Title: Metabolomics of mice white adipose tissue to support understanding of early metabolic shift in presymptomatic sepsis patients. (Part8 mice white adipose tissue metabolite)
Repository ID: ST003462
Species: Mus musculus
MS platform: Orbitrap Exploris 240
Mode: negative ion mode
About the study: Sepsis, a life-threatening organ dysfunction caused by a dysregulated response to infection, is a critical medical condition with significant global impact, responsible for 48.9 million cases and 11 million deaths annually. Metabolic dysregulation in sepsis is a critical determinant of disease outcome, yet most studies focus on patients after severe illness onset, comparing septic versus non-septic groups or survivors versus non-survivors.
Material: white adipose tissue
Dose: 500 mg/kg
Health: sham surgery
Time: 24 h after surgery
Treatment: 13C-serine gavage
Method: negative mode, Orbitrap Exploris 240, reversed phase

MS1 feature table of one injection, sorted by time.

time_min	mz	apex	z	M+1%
7.70	329.085	9.3e4	-	-
7.70	373.045	3.2e4	-	-
7.72	173.118	8.2e4	-	-
7.72	102.933	5.6e4	-	-
7.72	283.101	4.7e4	-	-
7.72	342.101	4.6e4	-	-
7.73	199.134	1.4e5	-	-
7.73	249.113	8.1e4	-	-
7.73	131.944	3.9e4	-	-
7.73	376.083	3.4e4	-	-
7.74	281.027	1.8e5	-	-
7.74	405.943	1.7e5	-	-
7.74	426.952	8.1e4	-	-
7.74	411.979	7.7e4	-	-
7.74	429.051	5.4e4	-	-
7.74	489.973	5.1e4	-	-
7.74	457.983	4.3e4	-	-
7.75	211.134	7.7e4	-	-
7.75	440.042	5.4e4	-	-
7.75	227.129	3.4e4	-	-
7.76	416.207	9.4e4	-	-
7.76	102.934	7.2e4	-	-
7.76	329.234	7.1e4	-	-
7.77	133.907	9.6e4	-	-
7.77	145.923	7.5e4	-	-
7.77	412.192	5.9e4	-	-
7.77	171.947	4.6e4	-	-
7.77	147.947	4.2e4	-	-
7.77	127.942	3.5e4	-	-
7.77	511.819	3.5e4	-	-
7.77	346.863	3.4e4	-	-
7.78	253.144	9.2e4	-	-
7.78	300.920	6.7e4	-	-
7.78	278.890	4.6e4	-	-
7.78	327.164	3.7e4	-	-
7.78	207.968	3.5e4	-	-
7.78	309.857	3.1e4	-	-
7.80	449.952	9.6e4	-	-
7.80	141.936	3.6e4	-	-
7.80	617.768	3.5e4	-	-
